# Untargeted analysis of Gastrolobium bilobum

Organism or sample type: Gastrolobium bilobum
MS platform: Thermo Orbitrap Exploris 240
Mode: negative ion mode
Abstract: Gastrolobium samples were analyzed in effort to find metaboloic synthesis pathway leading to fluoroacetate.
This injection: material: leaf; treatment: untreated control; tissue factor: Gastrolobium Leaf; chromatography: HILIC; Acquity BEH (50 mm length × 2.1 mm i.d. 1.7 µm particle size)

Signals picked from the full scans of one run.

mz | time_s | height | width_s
283.1105 | 15 | 4.8e5 | 1
256.1126 | 15 | 3.4e5 | 1
189.0768 | 15 | 3.2e5 | 1
426.1354 | 15 | 2.1e5 | 1
285.1345 | 15 | 1.4e5 | 1
239.1289 | 15 | 1.4e5 | 1
281.1425 | 15 | 1.3e5 | 1
289.1656 | 15 | 1.2e5 | 1
433.1090 | 15 | 1.1e5 | 1
199.0612 | 15 | 1.1e5 | 2
251.0156 | 15 | 1.0e5 | 1
428.1902 | 15 | 9.8e4 | 1
392.1930 | 15 | 9.7e4 | 1
353.1606 | 15 | 7.9e4 | 1
460.1278 | 15 | 6.3e4 | 1
329.2333 | 15 | 5.3e5 | 1
301.1657 | 15 | 5.2e5 | 1
177.0194 | 15 | 4.7e5 | 1
357.1921 | 15 | 2.8e5 | 1
361.2232 | 15 | 2.6e5 | 1
279.1601 | 15 | 2.4e5 | 1
163.0402 | 15 | 2.2e5 | 1
315.2180 | 15 | 2.2e5 | 1
275.1501 | 15 | 2.0e5 | 1
339.1451 | 15 | 1.7e5 | 1
364.1613 | 15 | 1.6e5 | 1
273.1346 | 15 | 1.2e5 | 1
391.2525 | 15 | 1.2e5 | 1
367.1762 | 15 | 8.9e4 | 1
348.0573 | 15 | 8.4e4 | 0
385.1869 | 15 | 7.4e4 | 1
267.1238 | 15 | 7.3e4 | 1
101.0245 | 15 | 5.4e4 | 3
397.1846 | 16 | 5.0e5 | 1
288.1089 | 16 | 4.6e5 | 1
287.0225 | 16 | 4.3e5 | 1
257.1395 | 16 | 4.0e5 | 1
392.2295 | 16 | 3.0e5 | 1
308.0920 | 16 | 2.8e5 | 1
272.0752 | 16 | 2.7e5 | 1
307.1585 | 16 | 2.5e5 | 1
334.0780 | 16 | 2.4e5 | 1
223.0743 | 16 | 2.2e5 | 1
371.1711 | 16 | 2.1e5 | 1
291.2001 | 16 | 1.8e5 | 1
270.0201 | 16 | 1.7e5 | 1
261.0900 | 16 | 1.6e5 | 1
413.2183 | 16 | 1.5e5 | 1
125.0971 | 16 | 1.5e5 | 1
271.0823 | 16 | 1.4e5 | 1
363.1946 | 16 | 1.2e5 | 1
283.1551 | 16 | 1.1e5 | 1
305.2156 | 16 | 1.1e5 | 1
307.0591 | 16 | 9.8e4 | 1
320.1348 | 16 | 9.5e4 | 1
231.1604 | 16 | 7.9e4 | 1
194.9886 | 16 | 4.9e4 | 8
325.1294 | 16 | 4.7e5 | 1
301.2021 | 16 | 4.0e5 | 1
243.1238 | 16 | 3.8e5 | 1
429.1217 | 16 | 3.5e5 | 1
179.0350 | 16 | 3.5e5 | 1
143.1077 | 16 | 2.6e5 | 1
213.1133 | 16 | 2.1e5 | 1
261.1344 | 16 | 2.0e5 | 1
241.1446 | 16 | 1.9e5 | 1
200.1291 | 16 | 1.8e5 | 1
351.0872 | 16 | 1.7e5 | 1
304.0126 | 16 | 1.7e5 | 1
277.1843 | 16 | 1.6e5 | 1
165.0192 | 16 | 1.6e5 | 1
328.0257 | 16 | 1.3e5 | 1
361.1144 | 16 | 1.1e5 | 1
364.1979 | 16 | 1.0e5 | 1
271.1189 | 16 | 1.0e5 | 1
213.0769 | 16 | 9.8e4 | 2
282.0467 | 16 | 5.4e5 | 1
438.1771 | 16 | 4.4e5 | 1
117.0193 | 16 | 2.6e5 | 1
199.0975 | 16 | 2.2e5 | 1
229.1081 | 16 | 2.0e5 | 1
237.9939 | 16 | 2.0e5 | 1
129.0922 | 16 | 1.7e5 | 1
259.1551 | 16 | 1.6e5 | 1
241.1077 | 16 | 1.5e5 | 2
137.0244 | 16 | 1.1e5 | 1
293.1019 | 16 | 1.0e5 | 1
72.9931 | 16 | 1.0e5 | 1
231.9246 | 16 | 7.9e4 | 1
258.1713 | 16 | 6.8e4 | 1
314.0130 | 16 | 5.8e5 | 1
211.1339 | 16 | 3.7e5 | 1
429.2176 | 16 | 3.6e5 | 1
291.1052 | 16 | 3.5e5 | 1
115.0765 | 16 | 2.9e5 | 1
338.1573 | 16 | 2.9e5 | 1
369.1214 | 16 | 2.5e5 | 1
197.0818 | 16 | 2.1e5 | 1
196.0614 | 16 | 2.0e5 | 1
320.0988 | 16 | 1.2e5 | 1
321.1668 | 16 | 1.2e5 | 1
382.1291 | 16 | 2.9e5 | 0
269.1312 | 16 | 2.7e5 | 1
381.1949 | 16 | 1.5e5 | 1
401.0588 | 16 | 1.3e5 | 1
163.9857 | 16 | 5.1e4 | 7
225.0438 | 16 | 2.2e5 | 1
207.0510 | 16 | 1.1e5 | 1
373.0009 | 16 | 9.5e4 | 1
145.0871 | 16 | 7.8e4 | 2
68.0142 | 16 | 6.4e4 | 4
194.0888 | 16 | 5.6e4 | 1
212.8847 | 16 | 5.0e5 | 1
254.0154 | 16 | 4.9e5 | 1
319.0283 | 16 | 4.9e5 | 1
279.0107 | 16 | 4.3e5 | 1
136.8631 | 16 | 3.7e5 | 1
340.1182 | 16 | 3.5e5 | 1
241.0121 | 16 | 3.1e5 | 1
339.0206 | 16 | 2.1e5 | 1
155.8742 | 16 | 1.9e5 | 1
195.9060 | 16 | 1.8e5 | 1
261.0779 | 16 | 1.5e5 | 1
189.9316 | 16 | 1.3e5 | 3
188.8947 | 16 | 1.2e5 | 1
157.8720 | 16 | 1.1e5 | 1
170.8843 | 16 | 9.1e4 | 1
256.0862 | 16 | 9.0e4 | 1
387.1882 | 16 | 9.0e4 | 1
386.8413 | 16 | 8.0e4 | 2
435.1879 | 16 | 7.8e4 | 1
159.8693 | 16 | 5.9e4 | 1
122.8945 | 16 | 5.8e4 | 1
341.1636 | 16 | 5.1e4 | 1
184.9845 | 16 | 4.8e4 | 2
237.0081 | 16 | 4.7e4 | 1
224.9088 | 17 | 3.1e5 | 1
239.9037 | 17 | 2.9e5 | 1
278.0680 | 17 | 2.7e5 | 1
168.8871 | 17 | 2.5e5 | 1
245.8948 | 17 | 2.3e5 | 1
240.9021 | 17 | 2.1e5 | 1
159.8868 | 17 | 1.5e5 | 1
188.9332 | 17 | 1.3e5 | 5
199.0069 | 17 | 1.2e5 | 1
213.9166 | 17 | 8.9e4 | 1
161.8846 | 17 | 7.8e4 | 1
138.8601 | 17 | 7.6e4 | 1
227.0541 | 17 | 6.8e4 | 3
224.8035 | 17 | 6.1e4 | 1
287.0019 | 17 | 5.4e4 | 1
161.8757 | 17 | 5.2e4 | 1
409.1705 | 17 | 5.1e4 | 1
185.8657 | 17 | 3.9e5 | 2
206.0419 | 17 | 3.1e5 | 1
141.8681 | 17 | 2.5e5 | 1
102.9488 | 17 | 1.5e5 | 2
143.0462 | 17 | 1.2e5 | 1
336.8590 | 17 | 1.1e5 | 1
292.8961 | 17 | 8.3e4 | 1
265.8773 | 17 | 7.7e4 | 1
277.0517 | 17 | 5.4e4 | 1
197.8898 | 17 | 2.4e5 | 2
326.0729 | 17 | 2.1e5 | 1
213.8834 | 17 | 1.3e5 | 1
559.3120 | 17 | 1.0e5 | 1
159.8787 | 17 | 6.8e4 | 2
242.8992 | 17 | 6.1e4 | 1
576.3026 | 17 | 5.6e4 | 1
294.0420 | 17 | 5.3e4 | 1
82.9541 | 17 | 4.6e5 | 1
164.8361 | 17 | 3.3e5 | 2
84.9512 | 17 | 1.7e5 | 1
143.8652 | 17 | 1.6e5 | 1
339.8382 | 17 | 1.5e5 | 2
146.9229 | 17 | 6.7e4 | 4
166.8333 | 17 | 5.8e4 | 1
167.9317 | 17 | 1.9e5 | 1
210.8673 | 17 | 8.9e4 | 1
366.8572 | 17 | 8.7e4 | 2
145.9498 | 17 | 6.6e4 | 1
341.8360 | 17 | 6.1e4 | 2
301.0903 | 17 | 1.2e5 | 1
170.8709 | 17 | 7.8e4 | 3
165.0226 | 17 | 7.8e4 | 2
275.9061 | 17 | 7.4e4 | 3
346.1143 | 17 | 6.4e4 | 1
169.9287 | 17 | 6.3e4 | 1
267.1198 | 17 | 1.7e5 | 1
258.9159 | 17 | 1.6e5 | 7
329.1243 | 17 | 9.2e4 | 1
204.1242 | 17 | 6.1e4 | 1
186.8641 | 17 | 5.8e4 | 1
100.9335 | 18 | 5.3e5 | 1
203.9367 | 18 | 4.7e4 | 6
71.0138 | 18 | 1.6e5 | 1
180.8997 | 18 | 1.4e5 | 7
199.9813 | 18 | 1.3e5 | 2
171.0663 | 18 | 9.7e4 | 2
326.9033 | 18 | 6.2e4 | 7
